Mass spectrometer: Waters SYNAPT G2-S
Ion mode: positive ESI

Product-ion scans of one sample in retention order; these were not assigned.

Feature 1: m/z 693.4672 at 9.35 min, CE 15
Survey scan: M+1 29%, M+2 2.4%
579.6434 100
241.0389 78
290.0521 71
686.0162 71
173.0324 69
384.8447 69
495.0093 69
200.8655 62
442.8483 60
471.2963 60

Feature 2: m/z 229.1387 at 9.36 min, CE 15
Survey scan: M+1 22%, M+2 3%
187.0849 100
106.0473 96
229.1353 76
196.0676 63
188.1116 61
189.1114 61
133.0209 47
158.0943 47
161.0955 45
175.0156 45

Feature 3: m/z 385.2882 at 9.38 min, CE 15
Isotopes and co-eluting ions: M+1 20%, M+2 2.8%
385.2878 100
131.0572 2
275.0417 1
344.7984 1
184.7854 1
200.8641 1
295.7862 1
105.1227 1
157.1778 1
122.0015 1

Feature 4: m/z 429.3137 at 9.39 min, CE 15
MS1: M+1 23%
429.3138 100
311.2961 10
311.2892 6
186.9384 4
295.8963 2
422.4828 2
418.6620 2
116.0468 2
314.2233 2
294.0934 2

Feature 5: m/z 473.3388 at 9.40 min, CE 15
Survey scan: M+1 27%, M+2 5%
473.3400 100
279.2989 12
279.0599 10
200.8623 10
294.0891 10
281.0367 9
435.2065 8
407.1437 7
166.9734 7
186.9106 6

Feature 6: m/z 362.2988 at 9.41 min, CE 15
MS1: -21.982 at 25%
241.0370 100
323.2053 83
149.0238 76
362.2989 61
348.2806 56
322.2656 54
241.1293 51
307.3155 51
210.9949 44
167.9915 42

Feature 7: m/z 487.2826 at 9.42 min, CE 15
444.9683 100
184.8862 62
464.3110 62
228.8991 56
259.1184 54
282.2802 48
295.0537 48
160.0347 43
224.8796 43
327.8268 41

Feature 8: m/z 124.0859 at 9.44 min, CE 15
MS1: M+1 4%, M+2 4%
124.0864 100
101.8706 57
121.0574 39
118.9813 28
108.9103 23
120.1361 23
106.9388 16
121.0034 15
105.8973 15

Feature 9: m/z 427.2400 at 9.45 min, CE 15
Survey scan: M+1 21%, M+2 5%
427.2455 100
312.2901 29
359.1043 25
311.2848 24
311.2935 18
138.9097 15
197.1545 15
312.2964 15
309.2769 15
168.1060 14

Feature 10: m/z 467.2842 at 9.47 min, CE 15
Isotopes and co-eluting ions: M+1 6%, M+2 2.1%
249.1655 100
467.2843 94
292.2374 74
173.0544 67
274.1001 60
373.9175 60
315.8895 58
442.2546 56
276.9151 53
424.0565 53

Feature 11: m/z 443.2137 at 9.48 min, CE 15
184.8884 100
332.1327 49
121.1005 41
200.8624 40
379.7964 31
134.9987 29
180.8895 29
356.8519 29
370.2776 24
254.1252 23

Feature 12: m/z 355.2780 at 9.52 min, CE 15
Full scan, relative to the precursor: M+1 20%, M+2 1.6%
355.2783 100
132.1048 5
186.9931 4
100.9766 3
126.0137 3
209.8029 3
333.2865 3
185.2158 3
134.1571 3
277.6947 2

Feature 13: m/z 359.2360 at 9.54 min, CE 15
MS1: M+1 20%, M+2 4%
359.2357 100
293.1869 5
117.0686 4
184.8900 4
340.3610 3
206.2491 3
314.1999 3
126.9736 3
239.1027 3
239.1391 3

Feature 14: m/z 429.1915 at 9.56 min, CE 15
311.2915 100
312.2937 71
371.1642 69
312.3003 57
327.2208 47
122.0348 46
226.9469 44
143.0821 43
175.0728 40
297.2740 37

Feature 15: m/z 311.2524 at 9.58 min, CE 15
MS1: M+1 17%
311.2509 100
271.0788 6
289.8230 5
201.8251 4
308.8221 4
235.8800 4
256.8138 4
303.0029 4
213.1114 4
215.7740 3

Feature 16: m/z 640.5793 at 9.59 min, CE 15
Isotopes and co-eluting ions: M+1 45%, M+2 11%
283.2598 100
284.2635 38
640.5744 34
640.5889 22
255.2279 8
311.2859 7
285.2676 4

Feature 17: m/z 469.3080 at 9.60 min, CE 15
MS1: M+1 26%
469.3032 100
469.3128 35
200.8618 29
316.8367 23
218.8361 22
232.0923 22
266.8553 20
311.2975 20
235.1754 19
373.1154 19

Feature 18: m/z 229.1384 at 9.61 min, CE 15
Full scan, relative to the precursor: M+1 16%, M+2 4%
229.1365 100
144.0792 60
173.0687 60
150.0839 58
188.1057 53
166.1606 52
172.0859 40
215.0780 40
172.0819 34
148.0876 33

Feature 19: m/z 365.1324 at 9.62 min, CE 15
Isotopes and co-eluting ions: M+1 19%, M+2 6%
184.9550 100
303.1394 83
159.1182 40
270.1877 36
306.1327 36
327.2235 36
125.0622 36
199.9404 33
112.9867 30
242.1599 30

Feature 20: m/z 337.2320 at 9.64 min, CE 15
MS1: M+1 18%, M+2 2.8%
279.1557 100
330.8857 100
266.7018 94
157.1292 91
196.1543 87
327.7159 81
329.4005 81
156.0757 66
321.3294 66
273.8057 62

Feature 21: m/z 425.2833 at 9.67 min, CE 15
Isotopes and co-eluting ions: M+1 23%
425.2869 100
133.0714 95
133.0838 68
105.0702 63
385.1719 58
409.7373 55
337.8583 49
242.9839 47
365.8475 44
206.1022 42

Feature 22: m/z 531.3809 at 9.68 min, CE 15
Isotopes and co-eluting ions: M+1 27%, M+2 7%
531.3739 100
531.3887 71
200.8618 41
202.8841 34
395.2520 33
297.0655 31
330.8152 26
177.0126 21
260.8170 21
385.2480 21

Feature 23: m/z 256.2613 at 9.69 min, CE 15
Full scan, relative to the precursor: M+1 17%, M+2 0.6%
175.0829 100
177.0952 83
163.0995 75
199.1284 73
173.0457 68
245.1740 62
188.1177 46
154.9655 34
212.1138 34
256.2620 33

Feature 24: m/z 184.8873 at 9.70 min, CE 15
123.0903 100
156.0655 88
103.0564 79
125.0378 75

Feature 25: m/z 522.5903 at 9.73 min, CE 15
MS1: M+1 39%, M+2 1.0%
522.5909 100
298.3431 5
184.8881 3
479.5007 3
252.8734 2
270.3117 2
297.2395 2
158.9655 2
299.3491 2
232.1204 2

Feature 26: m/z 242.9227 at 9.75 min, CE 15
160.0864 100
188.1105 47
124.0877 43
226.1181 37
215.1505 34
187.1237 33
175.0988 30
203.1267 28
131.0593 27
148.0875 26

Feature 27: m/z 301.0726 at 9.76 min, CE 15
256.1619 100
273.1432 93
135.0989 79
160.1120 79
212.2316 75
255.1519 68
238.1005 54
207.0987 50
229.1339 50

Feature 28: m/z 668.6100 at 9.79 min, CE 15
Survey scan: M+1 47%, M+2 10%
311.2926 100
668.6071 53
283.2607 50
312.2962 17
284.2647 10
184.8875 7
311.3383 6
636.8243 5
652.4350 5
395.0806 5

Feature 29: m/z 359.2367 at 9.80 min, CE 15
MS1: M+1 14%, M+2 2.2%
359.2382 100
184.8902 8
160.0347 7
224.0328 6
152.9337 5
302.1019 5
268.2942 5
159.9670 4
268.2065 4
317.2160 4

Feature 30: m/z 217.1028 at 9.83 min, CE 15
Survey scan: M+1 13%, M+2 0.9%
119.0587 100
149.0695 33
178.1340 31
135.0652 29
132.0797 27
174.0909 27
143.0724 25
203.1547 23
161.1213 22
203.0900 21

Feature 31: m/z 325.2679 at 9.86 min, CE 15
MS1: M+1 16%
325.2673 100
318.7954 33
109.1018 30
168.1121 26
320.1841 24
288.8994 23
310.3111 23
265.8877 22
305.8653 22
107.8686 21

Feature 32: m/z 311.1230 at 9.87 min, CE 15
247.1679 100
266.1926 86
195.1180 80
242.9353 68
117.0557 66
184.0897 58
269.2573 56
300.2253 54
107.0583 52
121.0965 50

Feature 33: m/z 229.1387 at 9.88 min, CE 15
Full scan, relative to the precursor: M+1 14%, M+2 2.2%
229.1389 100
106.0657 67
161.1051 44
149.0821 38
227.1038 38
156.0581 37
148.0729 35
191.1241 35
215.1068 34
159.0906 32

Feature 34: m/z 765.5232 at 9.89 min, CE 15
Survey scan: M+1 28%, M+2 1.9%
765.5219 100
734.3643 32
453.0442 30
106.9479 21
340.8775 21
423.7659 21
411.0406 20
624.8281 19
671.5477 19
268.8476 18

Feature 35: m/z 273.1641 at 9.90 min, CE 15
273.1609 100
196.1106 39
203.1174 22
173.0764 20
133.9828 18
149.0999 14
228.1491 13
180.0824 12
144.0803 12

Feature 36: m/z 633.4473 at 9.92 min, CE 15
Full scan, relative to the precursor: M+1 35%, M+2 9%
633.4468 100
497.2795 4
277.0164 3
269.8074 3
191.9220 3
491.3340 3
287.0598 3
553.4222 2
292.0257 2
392.8362 2

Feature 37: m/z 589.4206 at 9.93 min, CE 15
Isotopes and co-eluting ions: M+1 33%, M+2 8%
589.4212 100
534.9604 2
478.6772 1
309.9147 1
469.7979 1
437.6584 1
536.2009 1
317.7555 1
582.0162 1
299.1486 1

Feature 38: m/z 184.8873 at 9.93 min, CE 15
107.0615 100
105.0676 61
171.0819 61
159.0785 52
142.8331 48
116.0596 45

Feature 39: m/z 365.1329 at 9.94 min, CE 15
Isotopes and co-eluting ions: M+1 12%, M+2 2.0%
365.1332 100
308.7154 62
340.9397 62
122.0248 59
170.9076 59
328.0931 59
326.0517 53
240.2641 51
250.1616 46
170.9430 44

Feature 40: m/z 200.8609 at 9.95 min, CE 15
185.1076 100
174.0869 75
134.0764 52
130.0654 44
187.1268 42
156.0780 39
131.0593 31
160.0831 31
109.8953 27
163.1240 27

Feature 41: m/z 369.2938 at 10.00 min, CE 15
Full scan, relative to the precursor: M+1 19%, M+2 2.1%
369.2949 100
139.0206 15
168.8862 13
340.3188 9
316.2296 9
266.9946 7
320.2169 7
289.2611 7
165.0710 7
184.8903 7

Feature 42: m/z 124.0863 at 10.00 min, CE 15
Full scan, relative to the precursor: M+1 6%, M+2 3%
124.0852 100

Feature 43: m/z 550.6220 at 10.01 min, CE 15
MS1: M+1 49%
550.6226 100
298.3464 7
478.5322 2
299.3456 2
299.3552 2
189.9681 1
103.0763 1
458.9536 1
300.8824 1
468.4674 1

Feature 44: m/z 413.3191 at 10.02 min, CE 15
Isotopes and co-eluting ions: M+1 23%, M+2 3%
413.3191 100
242.8442 26
133.0661 16
284.8519 14
326.9587 11
315.0840 10
189.0151 9
253.1159 9
375.2233 9
184.9718 8

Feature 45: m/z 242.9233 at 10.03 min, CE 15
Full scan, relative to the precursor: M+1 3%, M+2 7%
214.0919 100
204.0800 94
186.0909 89
184.0871 69
184.8878 69
178.0785 60
150.1152 57
204.1139 57
159.0906 54
167.0712 54

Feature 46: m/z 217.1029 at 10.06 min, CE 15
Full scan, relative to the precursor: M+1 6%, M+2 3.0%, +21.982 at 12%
175.1244 100
161.1079 20
134.0732 12
157.0627 10
117.0438 10
149.0822 10
182.1496 9
188.1230 9
149.1213 9
143.0723 8

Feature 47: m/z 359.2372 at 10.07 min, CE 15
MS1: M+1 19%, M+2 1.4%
359.2362 100
223.2340 4
313.1899 4
173.1090 4
177.0593 4
356.9081 4
224.0287 4
255.0544 3
259.9530 3
288.8475 3

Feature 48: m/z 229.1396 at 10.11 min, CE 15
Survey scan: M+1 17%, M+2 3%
229.1360 100
227.1339 82
153.1434 77
150.0970 63
171.0935 57
203.1786 56
163.9859 50
178.9721 45
216.9297 43
186.1267 41

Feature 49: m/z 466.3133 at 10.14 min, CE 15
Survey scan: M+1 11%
466.3138 100
212.0471 27
361.2266 25
385.1793 25
426.9057 23
459.0158 23
284.8485 20
216.8348 16
135.0043 16
245.9965 15

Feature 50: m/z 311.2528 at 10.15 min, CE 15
236.0741 100
184.8879 84
212.1124 57
135.0988 53
143.0736 46
156.8054 46
234.1038 41
143.0513 35
214.1626 34
269.1751 31

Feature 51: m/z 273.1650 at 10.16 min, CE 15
273.1651 100
194.1275 16
232.1510 14
175.0612 13
255.1348 13
175.1206 11
104.0460 10
181.0860 10
188.1196 9
196.1084 9

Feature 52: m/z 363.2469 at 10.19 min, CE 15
129.8661 100
251.0165 78
140.8189 58
333.8542 50
221.7786 49
325.1975 47
234.0557 45
177.1663 43
162.1999 42
209.9702 41

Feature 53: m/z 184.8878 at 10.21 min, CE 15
154.0654 100
161.0933 75
157.0846 65
173.0997 55
116.0623 52
161.0549 43

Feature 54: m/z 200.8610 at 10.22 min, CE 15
175.0962 100
121.0740 94
185.0895 77
119.0718 71
146.0730 64
174.0939 64
184.0879 58
143.9645 55
160.0984 55
140.0610 48

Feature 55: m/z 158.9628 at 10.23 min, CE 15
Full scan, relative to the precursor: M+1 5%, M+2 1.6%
133.0769 100
117.0518 97
119.0580 53
116.0518 50
146.8786 50

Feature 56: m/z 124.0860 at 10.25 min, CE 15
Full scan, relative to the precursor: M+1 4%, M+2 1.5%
124.0889 100
124.0841 89
120.1068 82
122.1417 70
108.0927 45

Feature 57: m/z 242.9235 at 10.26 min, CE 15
219.1180 100
161.0777 69
218.1492 69
132.0898 62
199.0837 56
198.1274 54
200.1414 54
105.8596 52
185.9139 52
158.0945 50

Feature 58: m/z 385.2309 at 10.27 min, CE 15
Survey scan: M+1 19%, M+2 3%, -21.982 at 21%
371.0302 100
163.0235 81
333.6570 74
269.1380 65
277.0492 39
156.9861 35
352.2140 35
104.9933 31
242.9299 24
133.9346 23

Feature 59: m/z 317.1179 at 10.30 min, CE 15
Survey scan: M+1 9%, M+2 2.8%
317.1161 100
182.8946 46
285.1087 37
184.8899 35
260.1270 35
135.1039 29
279.0335 29
184.9722 22
263.1268 22
185.8906 21

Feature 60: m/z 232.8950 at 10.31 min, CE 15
176.0986 100
158.0943 83
174.0880 75
111.0908 73
145.0886 66
174.1255 66
193.1659 66
135.1064 56
145.0737 56
151.0302 51
